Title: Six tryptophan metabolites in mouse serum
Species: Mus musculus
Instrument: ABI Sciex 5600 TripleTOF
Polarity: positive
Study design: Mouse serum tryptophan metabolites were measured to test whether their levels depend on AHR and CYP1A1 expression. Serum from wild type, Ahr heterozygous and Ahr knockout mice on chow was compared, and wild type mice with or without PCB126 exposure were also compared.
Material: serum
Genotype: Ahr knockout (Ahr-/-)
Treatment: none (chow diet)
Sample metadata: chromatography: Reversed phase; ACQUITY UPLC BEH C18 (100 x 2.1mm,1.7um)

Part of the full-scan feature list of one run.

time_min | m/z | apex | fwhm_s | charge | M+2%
17.79 | 378.322 | 4.6e2 | 26 | - | -
17.79 | 650.433 | 2.7e2 | 16 | - | -
17.83 | 910.512 | 5.5e2 | 23 | - | -
17.83 | 811.096 | 3.8e2 | 18 | - | -
17.83 | 493.387 | 3.8e2 | 31 | - | -
17.87 | 798.625 | 1.2e3 | 106 | - | -
17.87 | 434.771 | 9.9e2 | 44 | - | -
17.87 | 478.329 | 6.7e2 | 21 | - | -
17.87 | 943.715 | 5.8e2 | 85 | - | -
17.92 | 766.652 | 6.9e2 | 96 | - | -
17.92 | 774.652 | 5.7e2 | 26 | - | -
17.92 | 970.738 | 3.2e2 | 26 | - | -
17.92 | 623.308 | 2.6e2 | 18 | - | -
17.96 | 682.361 | 1.3e3 | 10 | 1 | -
17.96 | 628.429 | 5.8e2 | 26 | - | -
17.96 | 691.536 | 3.8e2 | 26 | - | -
18.00 | 790.561 | 1.2e3 | 13 | - | -
18.00 | 703.541 | 4.6e2 | 41 | 1 | -
18.00 | 628.535 | 2.8e2 | 36 | - | -
18.04 | 770.594 | 1.3e3 | 60 | - | -
18.04 | 859.599 | 9.7e2 | 18 | - | -
18.04 | 748.604 | 9.5e2 | 47 | - | -
18.04 | 211.169 | 9.0e2 | 10 | - | -
18.04 | 796.578 | 9.0e2 | 21 | - | -
18.04 | 876.570 | 8.5e2 | 16 | - | -
18.04 | 197.153 | 8.3e2 | 10 | - | -
18.04 | 352.168 | 8.0e2 | 13 | - | -
18.04 | 325.211 | 8.0e2 | 13 | - | -
18.04 | 833.588 | 7.7e2 | 21 | - | -
18.04 | 185.154 | 7.6e2 | 10 | - | -
18.04 | 791.618 | 7.2e2 | 54 | - | -
18.04 | 193.158 | 6.2e2 | 10 | - | -
18.04 | 846.590 | 6.2e2 | 70 | 1 | -
18.04 | 902.580 | 5.9e2 | 10 | - | -
18.04 | 899.692 | 5.6e2 | 57 | - | -
18.04 | 941.702 | 5.2e2 | 62 | - | -
18.04 | 392.338 | 4.0e2 | 34 | - | -
18.04 | 822.086 | 3.6e2 | 49 | - | -
18.09 | 758.567 | 1.1e3 | 21 | 1 | -
18.09 | 840.632 | 1.1e3 | 31 | 1 | -
18.09 | 509.277 | 1.0e3 | 21 | - | -
18.09 | 821.894 | 9.5e2 | 13 | - | -
18.09 | 341.162 | 9.5e2 | 13 | - | -
18.09 | 846.604 | 8.3e2 | 16 | 1 | -
18.09 | 844.613 | 7.5e2 | 21 | - | -
18.09 | 910.521 | 7.4e2 | 49 | - | -
18.09 | 353.158 | 7.4e2 | 28 | - | -
18.09 | 743.579 | 7.4e2 | 36 | - | -
18.09 | 898.165 | 7.4e2 | 26 | - | -
18.09 | 685.433 | 7.4e2 | 41 | - | -
18.09 | 861.613 | 7.0e2 | 31 | - | -
18.09 | 840.580 | 6.4e2 | 10 | - | -
18.09 | 687.548 | 5.9e2 | 52 | 1 | -
18.09 | 199.169 | 5.8e2 | 10 | - | -
18.09 | 829.573 | 5.6e2 | 52 | - | -
18.09 | 605.545 | 5.6e2 | 21 | - | -
18.09 | 767.658 | 5.4e2 | 54 | - | -
18.09 | 856.575 | 4.9e2 | 18 | - | -
18.09 | 811.028 | 4.6e2 | 21 | - | -
18.09 | 812.549 | 4.4e2 | 31 | - | -
18.09 | 783.574 | 4.4e2 | 28 | - | -
18.09 | 939.684 | 4.0e2 | 44 | - | -
18.09 | 393.297 | 3.9e2 | 34 | - | -
18.09 | 798.590 | 3.8e2 | 26 | - | -
18.09 | 284.294 | 3.8e2 | 13 | - | -
18.09 | 871.554 | 3.6e2 | 21 | 3 | -
18.09 | 337.271 | 3.2e2 | 31 | - | -
18.09 | 923.696 | 3.2e2 | 23 | - | -
18.09 | 85.941 | 2.9e2 | 109 | - | -
18.09 | 341.304 | 2.9e2 | 80 | - | -
18.13 | 661.309 | 1.3e3 | 135 | - | -
18.13 | 686.893 | 8.9e2 | 8 | - | -
18.13 | 717.562 | 8.2e2 | 31 | 1 | -
18.13 | 643.526 | 8.1e2 | 31 | 1 | -
18.13 | 770.566 | 8.1e2 | 10 | 1 | -
18.13 | 387.183 | 7.1e2 | 13 | - | -
18.13 | 810.038 | 6.8e2 | 21 | - | -
18.13 | 848.613 | 6.6e2 | 75 | 1 | -
18.13 | 661.535 | 6.4e2 | 31 | - | -
18.13 | 686.436 | 6.3e2 | 16 | - | -
18.13 | 795.572 | 5.9e2 | 57 | - | -
18.13 | 608.461 | 4.9e2 | 26 | - | -
18.13 | 953.737 | 4.6e2 | 26 | - | -
18.13 | 638.562 | 4.0e2 | 36 | - | -
18.13 | 844.548 | 4.0e2 | 23 | - | -
18.13 | 784.099 | 3.8e2 | 26 | - | -
18.13 | 688.498 | 3.4e2 | 73 | - | -
18.13 | 806.647 | 2.8e2 | 36 | - | -
18.17 | 838.557 | 6.6e2 | 31 | - | -
18.17 | 637.554 | 3.9e2 | 16 | - | -
18.17 | 933.569 | 3.2e2 | 18 | - | -
18.17 | 826.570 | 3.2e2 | 34 | - | -
18.22 | 545.402 | 6.0e2 | 36 | - | -
18.22 | 829.074 | 5.3e2 | 16 | - | -
18.22 | 613.553 | 4.4e2 | 21 | - | -
18.22 | 383.331 | 4.2e2 | 23 | - | -
18.22 | 540.448 | 3.9e2 | 23 | - | -
18.26 | 501.375 | 1.2e3 | 28 | 1 | -
18.26 | 839.562 | 9.2e2 | 13 | - | -
18.26 | 934.523 | 8.5e2 | 54 | - | -
18.26 | 687.499 | 5.3e2 | 31 | - | -
18.26 | 323.259 | 5.0e2 | 8 | - | -
18.26 | 803.616 | 4.3e2 | 23 | - | -
18.26 | 765.622 | 3.9e2 | 41 | - | -
18.26 | 860.543 | 3.7e2 | 21 | - | -
18.26 | 429.319 | 2.9e2 | 28 | - | -
18.26 | 831.596 | 2.8e2 | 21 | - | -
18.30 | 496.419 | 6.1e2 | 26 | - | -
18.30 | 828.559 | 5.4e2 | 10 | - | -
18.30 | 827.562 | 5.2e2 | 49 | - | -
18.30 | 369.298 | 5.0e2 | 31 | - | -
18.30 | 422.265 | 4.9e2 | 60 | - | -
18.30 | 870.546 | 4.4e2 | 44 | - | -
18.30 | 143.959 | 3.8e2 | 67 | - | -
18.30 | 768.546 | 2.9e2 | 52 | - | -
18.30 | 835.651 | 2.9e2 | 18 | - | -
18.35 | 838.518 | 1.4e3 | 13 | - | -
18.35 | 413.323 | 8.8e2 | 28 | - | -
18.35 | 748.599 | 8.6e2 | 26 | - | -
18.35 | 700.449 | 6.5e2 | 16 | 1 | -
18.35 | 615.494 | 4.4e2 | 80 | - | -
18.35 | 575.502 | 3.3e2 | 93 | - | -
18.35 | 522.355 | 3.1e2 | 49 | - | -
18.35 | 478.327 | 3.0e2 | 52 | - | -
18.35 | 90.507 | 2.8e2 | 39 | - | -
18.39 | 928.719 | 5.2e2 | 28 | - | -
18.39 | 709.509 | 4.5e2 | 28 | - | -
18.39 | 399.308 | 4.1e2 | 67 | - | -
18.39 | 942.706 | 3.5e2 | 47 | - | -
18.39 | 915.683 | 3.2e2 | 23 | - | -
18.39 | 856.569 | 3.2e2 | 18 | - | -
18.39 | 524.451 | 2.7e2 | 23 | - | -
18.39 | 716.573 | 2.4e2 | 21 | - | -
18.43 | 532.355 | 6.7e2 | 44 | - | -
18.43 | 826.624 | 5.8e2 | 96 | - | -
18.43 | 848.646 | 5.6e2 | 26 | - | -
18.43 | 436.268 | 5.0e2 | 34 | - | -
18.43 | 400.838 | 4.2e2 | 36 | - | -
18.43 | 841.577 | 4.1e2 | 23 | - | -
18.43 | 435.797 | 4.1e2 | 41 | - | -
18.43 | 436.397 | 3.5e2 | 23 | - | -
18.43 | 510.356 | 3.5e2 | 10 | - | -
18.43 | 245.880 | 1.7e2 | 34 | - | -
18.48 | 854.623 | 6.3e2 | 85 | - | -
18.48 | 702.546 | 4.6e2 | 44 | - | -
18.48 | 805.640 | 4.3e2 | 31 | - | -
18.48 | 792.667 | 3.9e2 | 28 | - | -
18.48 | 846.633 | 3.2e2 | 26 | - | -
18.48 | 420.264 | 2.6e2 | 47 | - | -
18.48 | 371.299 | 2.1e2 | 39 | - | -
18.52 | 828.636 | 7.9e2 | 49 | - | -
18.52 | 452.394 | 4.5e2 | 28 | - | -
18.52 | 795.686 | 4.5e2 | 36 | - | -
18.52 | 909.523 | 3.4e2 | 26 | - | -
18.52 | 643.286 | 3.0e2 | 26 | - | -
18.52 | 662.481 | 2.9e2 | 54 | - | -
18.52 | 182.962 | 2.7e2 | 49 | - | -
18.52 | 521.341 | 2.5e2 | 16 | - | -
18.52 | 417.751 | 2.4e2 | 31 | - | -
18.52 | 184.986 | 1.9e2 | 41 | - | -
18.56 | 795.599 | 5.1e2 | 21 | - | -
18.56 | 729.560 | 5.0e2 | 67 | - | -
18.56 | 687.403 | 4.8e2 | 36 | - | -
18.56 | 423.264 | 3.9e2 | 49 | - | -
18.56 | 283.263 | 3.3e2 | 21 | - | -
18.56 | 796.761 | 2.2e2 | 16 | - | -
18.61 | 434.771 | 1.0e3 | 60 | - | -
18.61 | 708.508 | 6.0e2 | 36 | - | -
18.61 | 884.507 | 4.6e2 | 34 | - | -
18.61 | 827.574 | 4.3e2 | 21 | - | -
18.61 | 378.323 | 4.0e2 | 39 | - | -
18.61 | 525.370 | 3.9e2 | 21 | - | -
18.61 | 828.571 | 3.9e2 | 28 | - | -
18.61 | 628.536 | 3.0e2 | 44 | - | -
18.61 | 328.263 | 2.4e2 | 13 | - | -
18.65 | 673.526 | 5.5e2 | 18 | - | -
18.65 | 776.606 | 5.5e2 | 31 | - | -
18.65 | 927.715 | 5.1e2 | 85 | - | -
18.65 | 363.182 | 4.8e2 | 60 | - | -
18.65 | 801.670 | 4.5e2 | 49 | - | -
18.65 | 493.387 | 4.2e2 | 54 | - | -
18.65 | 864.638 | 4.1e2 | 34 | - | -
18.65 | 69.993 | 3.5e2 | 109 | - | -
18.65 | 792.615 | 3.2e2 | 31 | - | -
18.65 | 951.724 | 2.7e2 | 28 | - | -
18.65 | 911.528 | 2.7e2 | 18 | - | -
18.65 | 432.238 | 2.6e2 | 36 | - | -
18.65 | 100.956 | 2.0e2 | 36 | - | -
18.65 | 392.334 | 1.7e2 | 18 | - | -
18.69 | 664.452 | 7.7e2 | 16 | - | -
18.69 | 435.772 | 7.2e2 | 60 | - | -
18.69 | 794.683 | 6.5e2 | 41 | - | -
18.69 | 887.556 | 4.0e2 | 26 | - | -
18.69 | 816.575 | 3.8e2 | 26 | - | -
18.69 | 802.568 | 3.7e2 | 41 | - | -
18.69 | 414.285 | 3.3e2 | 75 | - | -
18.69 | 665.511 | 3.3e2 | 44 | - | -
18.69 | 607.564 | 3.2e2 | 28 | - | -
18.69 | 870.816 | 3.1e2 | 21 | - | -
18.69 | 841.077 | 2.6e2 | 39 | - | -
18.69 | 848.665 | 2.5e2 | 28 | - | -
18.69 | 880.571 | 2.4e2 | 18 | - | -
18.69 | 423.769 | 2.3e2 | 13 | - | -
18.74 | 823.625 | 1.0e3 | 31 | - | -
18.74 | 435.275 | 8.6e2 | 41 | - | -
18.74 | 819.606 | 5.3e2 | 34 | - | -
18.74 | 784.090 | 3.1e2 | 31 | - | -
18.74 | 485.236 | 2.7e2 | 57 | - | -
18.74 | 128.960 | 1.6e2 | 13 | - | -
18.78 | 379.281 | 1.2e3 | 13 | - | -
18.78 | 756.577 | 7.3e2 | 31 | - | -
18.78 | 265.253 | 5.6e2 | 10 | - | -
18.78 | 847.599 | 5.3e2 | 16 | - | -
18.78 | 783.571 | 4.6e2 | 23 | - | -
18.78 | 688.556 | 2.4e2 | 16 | - | -
18.82 | 401.341 | 9.0e2 | 21 | - | -
18.82 | 687.491 | 6.6e2 | 109 | - | -
18.82 | 686.901 | 5.7e2 | 60 | - | -
18.82 | 900.697 | 5.6e2 | 16 | - | -
18.82 | 816.621 | 4.8e2 | 26 | - | -
18.82 | 339.183 | 3.2e2 | 36 | - | -
18.82 | 829.075 | 3.2e2 | 18 | - | -
18.86 | 600.398 | 7.1e2 | 13 | - | -
18.86 | 748.610 | 5.9e2 | 16 | - | -
18.86 | 798.593 | 3.5e2 | 23 | - | -
18.86 | 759.563 | 2.5e2 | 26 | - | -
18.91 | 748.595 | 8.7e2 | 31 | - | -
18.91 | 745.593 | 6.1e2 | 28 | - | -
18.91 | 803.621 | 5.5e2 | 18 | - | -
18.91 | 826.624 | 4.8e2 | 36 | - | -
18.91 | 269.248 | 4.7e2 | 13 | - | -
18.91 | 795.606 | 4.3e2 | 26 | - | -
18.91 | 726.467 | 4.0e2 | 18 | 1 | -
18.91 | 433.771 | 3.7e2 | 96 | - | -
18.91 | 509.278 | 2.8e2 | 47 | - | -
18.91 | 385.290 | 2.7e2 | 34 | - | -
18.91 | 704.557 | 2.7e2 | 23 | - | -
18.91 | 418.294 | 2.7e2 | 28 | - | -
18.91 | 896.562 | 2.6e2 | 18 | - | -
18.91 | 338.342 | 2.3e2 | 16 | - | -
18.91 | 436.771 | 2.2e2 | 31 | - | -
18.91 | 499.331 | 2.2e2 | 28 | - | -
18.91 | 903.718 | 2.1e2 | 28 | - | -
18.91 | 913.674 | 1.9e2 | 21 | - | -
18.95 | 704.483 | 1.3e3 | 16 | 1 | -
18.95 | 770.598 | 8.4e2 | 36 | - | -
18.95 | 842.593 | 4.9e2 | 60 | 1 | -
18.95 | 757.590 | 4.1e2 | 21 | - | -
18.95 | 814.556 | 3.7e2 | 18 | - | -
18.95 | 687.902 | 3.6e2 | 36 | - | -
18.95 | 892.552 | 3.5e2 | 13 | - | -
18.95 | 623.311 | 3.4e2 | 39 | - | -
18.95 | 617.511 | 2.9e2 | 34 | - | -
18.95 | 421.271 | 2.9e2 | 52 | - | -
18.95 | 366.139 | 2.7e2 | 34 | - | -
18.95 | 846.555 | 2.3e2 | 21 | - | -
18.95 | 387.182 | 2.2e2 | 21 | - | -
18.99 | 770.589 | 1.1e3 | 21 | - | -
18.99 | 764.605 | 1.1e3 | 18 | - | -
18.99 | 800.560 | 5.1e2 | 41 | 1 | -
18.99 | 804.619 | 4.9e2 | 44 | - | -
18.99 | 855.629 | 4.4e2 | 28 | - | -
18.99 | 902.576 | 3.9e2 | 16 | - | -
18.99 | 829.626 | 3.8e2 | 34 | - | -
18.99 | 637.477 | 3.2e2 | 70 | - | -
18.99 | 749.587 | 3.2e2 | 34 | - | -
18.99 | 876.567 | 3.2e2 | 10 | - | -
18.99 | 884.609 | 3.0e2 | 41 | - | -
18.99 | 392.289 | 2.2e2 | 31 | - | -
18.99 | 437.782 | 2.1e2 | 16 | - | -
18.99 | 849.624 | 1.9e2 | 18 | - | -
18.99 | 136.112 | 1.8e2 | 39 | - | -
19.04 | 425.785 | 1.3e3 | 67 | 2 | -
19.04 | 789.548 | 5.9e2 | 16 | - | -
19.04 | 782.569 | 4.9e2 | 16 | - | -
19.04 | 687.547 | 4.3e2 | 16 | - | -
19.04 | 766.539 | 3.2e2 | 18 | - | -
19.04 | 799.613 | 3.1e2 | 13 | - | -
19.04 | 923.690 | 2.6e2 | 31 | - | -
19.04 | 747.562 | 1.6e2 | 16 | - | -
19.08 | 785.622 | 9.7e2 | 18 | - | -
19.08 | 788.544 | 6.4e2 | 21 | - | -
19.08 | 748.581 | 3.6e2 | 16 | - | -
19.08 | 604.536 | 2.9e2 | 28 | - | -
19.08 | 647.563 | 2.7e2 | 18 | - | -
19.08 | 917.701 | 2.4e2 | 13 | - | -
19.08 | 487.297 | 2.1e2 | 16 | - | -
19.08 | 400.780 | 2.1e2 | 13 | - | -
19.08 | 914.531 | 1.8e2 | 16 | - | -
19.08 | 662.543 | 1.8e2 | 10 | - | -
19.12 | 361.274 | 3.1e2 | 60 | - | -
19.12 | 481.261 | 2.0e2 | 18 | - | -
19.12 | 337.275 | 1.9e2 | 16 | - | -
19.12 | 261.132 | 1.6e2 | 18 | - | -
19.17 | 307.263 | 1.3e3 | 18 | 1 | -
19.17 | 643.284 | 1.2e3 | 23 | 1 | -
19.17 | 910.527 | 2.8e2 | 13 | - | -
19.21 | 621.302 | 9.2e2 | 26 | 1 | -
19.21 | 330.129 | 2.7e2 | 18 | - | -
19.21 | 173.079 | 1.7e2 | 31 | - | -
19.25 | 60.044 | 4.6e2 | 230 | - | -
19.25 | 184.058 | 1.5e2 | 18 | - | -
19.25 | 144.981 | 1.5e2 | 18 | - | -
19.25 | 184.885 | 1.4e2 | 23 | - | -
19.25 | 245.881 | 1.1e2 | 28 | - | -
19.25 | 194.118 | 8.0e1 | 21 | - | -
19.30 | 674.216 | 1.5e2 | 8 | - | -
19.30 | 610.185 | 1.1e2 | 21 | - | -
19.30 | 102.013 | 9.6e1 | 13 | - | -
19.30 | 337.613 | 9.1e1 | 10 | - | -
19.30 | 116.975 | 6.3e1 | 18 | - | -
19.30 | 125.091 | 5.7e1 | 16 | - | -
19.30 | 69.044 | 4.3e1 | 13 | - | -
19.34 | 53.844 | 7.0e1 | 16 | - | -
19.43 | 245.080 | 8.1e1 | 16 | - | -
19.43 | 80.049 | 4.2e1 | 16 | - | -
19.47 | 253.907 | 3.4e2 | 23 | - | -
19.47 | 331.885 | 2.2e2 | 18 | - | -
19.47 | 353.833 | 2.1e2 | 13 | - | -
19.47 | 229.141 | 5.5e1 | 16 | - | -
19.51 | 212.881 | 5.2e2 | 18 | - | -
19.51 | 245.856 | 2.5e2 | 16 | - | -
19.51 | 429.734 | 1.9e2 | 10 | - | -
19.51 | 286.881 | 1.4e2 | 28 | - | -
19.51 | 196.886 | 1.3e2 | 10 | - | -
19.51 | 197.914 | 6.4e1 | 16 | - | -
19.51 | 121.967 | 5.5e1 | 16 | - | -
19.56 | 370.835 | 5.5e2 | 18 | - | -
19.56 | 213.888 | 4.3e2 | 26 | - | -
19.56 | 401.738 | 1.5e2 | 10 | - | -
19.56 | 249.186 | 1.5e2 | 26 | - | -
19.56 | 402.810 | 1.4e2 | 13 | - | -
19.56 | 356.282 | 1.2e2 | 18 | - | -
19.56 | 226.908 | 8.6e1 | 13 | - | -
19.60 | 479.709 | 3.1e2 | 16 | - | -
19.60 | 283.826 | 2.2e2 | 16 | - | -
19.64 | 447.736 | 1.5e2 | 10 | - | -
19.64 | 362.781 | 1.3e2 | 23 | - | -
19.68 | 496.711 | 2.7e2 | 13 | - | -
19.68 | 149.956 | 2.6e2 | 26 | - | -
19.68 | 560.683 | 2.3e2 | 18 | - | -
19.68 | 172.977 | 1.5e2 | 16 | - | -
19.68 | 492.819 | 1.4e2 | 16 | - | -
19.68 | 596.639 | 1.2e2 | 16 | - | -
19.68 | 341.093 | 1.1e2 | 31 | - | -
19.68 | 282.910 | 8.9e1 | 18 | - | -
19.68 | 171.099 | 8.6e1 | 31 | - | -
19.73 | 494.811 | 9.3e2 | 16 | - | -
19.73 | 425.791 | 4.7e2 | 13 | - | -
19.73 | 239.890 | 2.6e2 | 21 | - | -
19.73 | 284.834 | 2.2e2 | 16 | - | -
19.77 | 191.935 | 2.1e2 | 18 | - | -
19.77 | 320.876 | 1.1e2 | 21 | - | -
19.81 | 379.785 | 3.1e2 | 18 | - | -
19.81 | 330.814 | 2.4e2 | 21 | - | -
19.81 | 189.864 | 1.2e2 | 26 | - | -
